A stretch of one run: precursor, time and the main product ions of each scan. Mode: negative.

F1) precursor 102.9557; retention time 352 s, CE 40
major (> 50 %)	92.9577

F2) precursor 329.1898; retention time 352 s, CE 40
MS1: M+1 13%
major (> 50 %)	128.8905; 130.8879; 155.9089; 160.8418; 329.1898
moderate (10–50 %)	183.8252

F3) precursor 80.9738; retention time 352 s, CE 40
major (> 50 %)	80.9157
minor (≤ 10 %)	80.1139

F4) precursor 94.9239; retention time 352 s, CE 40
major (> 50 %)	94.9239
moderate (10–50 %)	78.9579
minor (≤ 10 %)	80.1464

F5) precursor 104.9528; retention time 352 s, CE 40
major (> 50 %)	92.9589
moderate (10–50 %)	76.9635; 81.2875; 89.2028

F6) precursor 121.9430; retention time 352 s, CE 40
major (> 50 %)	61.9872
moderate (10–50 %)	94.9559
minor (≤ 10 %)	71.4300

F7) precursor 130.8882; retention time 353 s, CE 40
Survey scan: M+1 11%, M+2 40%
major (> 50 %)	130.8882
minor (≤ 10 %)	102.9870; 115.9203

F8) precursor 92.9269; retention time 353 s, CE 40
major (> 50 %)	92.9269
minor (≤ 10 %)	88.1880

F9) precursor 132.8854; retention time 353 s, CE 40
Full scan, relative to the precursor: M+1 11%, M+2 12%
major (> 50 %)	132.8854
minor (≤ 10 %)	92.0240; 99.9241; 107.0350; 115.9184

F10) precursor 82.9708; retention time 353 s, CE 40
major (> 50 %)	79.4645; 80.6692

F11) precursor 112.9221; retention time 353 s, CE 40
major (> 50 %)	112.9219
moderate (10–50 %)	102.9874
minor (≤ 10 %)	68.9945; 80.0571; 80.0704

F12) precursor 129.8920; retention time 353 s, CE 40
major (> 50 %)	129.8919
minor (≤ 10 %)	56.9987; 61.9873; 76.9205; 102.9877

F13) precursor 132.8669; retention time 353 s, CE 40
major (> 50 %)	132.8659
moderate (10–50 %)	92.0242
minor (≤ 10 %)	99.9249; 107.0355; 115.9194

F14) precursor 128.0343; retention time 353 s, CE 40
major (> 50 %)	128.0342
moderate (10–50 %)	61.9871; 88.0385

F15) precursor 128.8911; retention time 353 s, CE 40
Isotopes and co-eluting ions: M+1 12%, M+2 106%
major (> 50 %)	128.8912
minor (≤ 10 %)	61.9869; 104.0869

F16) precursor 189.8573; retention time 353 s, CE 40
major (> 50 %)	143.8643
moderate (10–50 %)	61.9872; 145.8612; 161.8748; 189.8564
minor (≤ 10 %)	102.9478

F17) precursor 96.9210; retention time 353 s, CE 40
major (> 50 %)	78.9578
moderate (10–50 %)	96.9205
minor (≤ 10 %)	53.4425; 58.7341; 85.8530

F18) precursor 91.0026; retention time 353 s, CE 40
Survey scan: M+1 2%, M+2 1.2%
major (> 50 %)	80.1171

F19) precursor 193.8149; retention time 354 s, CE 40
major (> 50 %)	160.8413
moderate (10–50 %)	158.8458

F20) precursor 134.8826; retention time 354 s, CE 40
major (> 50 %)	61.9871; 92.0241; 99.9248
moderate (10–50 %)	78.9174; 80.0634

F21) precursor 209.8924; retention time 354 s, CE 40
major (> 50 %)	61.9872

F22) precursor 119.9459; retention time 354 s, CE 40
major (> 50 %)	61.9873
moderate (10–50 %)	92.9589

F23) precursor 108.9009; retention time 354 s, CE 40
major (> 50 %)	108.9006
moderate (10–50 %)	81.7964; 97.2384

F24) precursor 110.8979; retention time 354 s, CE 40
major (> 50 %)	68.9943; 110.8976
moderate (10–50 %)	64.9711; 80.0640

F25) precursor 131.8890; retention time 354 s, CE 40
major (> 50 %)	131.8889
minor (≤ 10 %)	61.9869; 100.9325; 115.9190

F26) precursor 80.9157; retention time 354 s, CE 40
major (> 50 %)	80.9157

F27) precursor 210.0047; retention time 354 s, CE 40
major (> 50 %)	61.9873

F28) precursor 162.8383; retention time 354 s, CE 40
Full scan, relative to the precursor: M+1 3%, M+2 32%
major (> 50 %)	162.8383
minor (≤ 10 %)	162.8886; 162.8992

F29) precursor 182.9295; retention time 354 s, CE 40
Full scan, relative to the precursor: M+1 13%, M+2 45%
major (> 50 %)	61.9872; 182.9294

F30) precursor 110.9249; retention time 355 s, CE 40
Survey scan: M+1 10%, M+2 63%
major (> 50 %)	110.9248
moderate (10–50 %)	68.9946

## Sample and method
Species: Homo sapiens
Acquired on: Thermo Q Exactive HF-X Orbitrap
Genotype: ESRP1 knockdown (shRNA)
Strain: SNU-668 Erastin-resistant
Method: negative ion mode
Material: gastric cancer cells
Sample: chromatography: Reversed phase; ACQUITY UPLC HSS T3 (100 x 2.1 mm, 1.8 µm); sample source: siESRP1_5
Dataset: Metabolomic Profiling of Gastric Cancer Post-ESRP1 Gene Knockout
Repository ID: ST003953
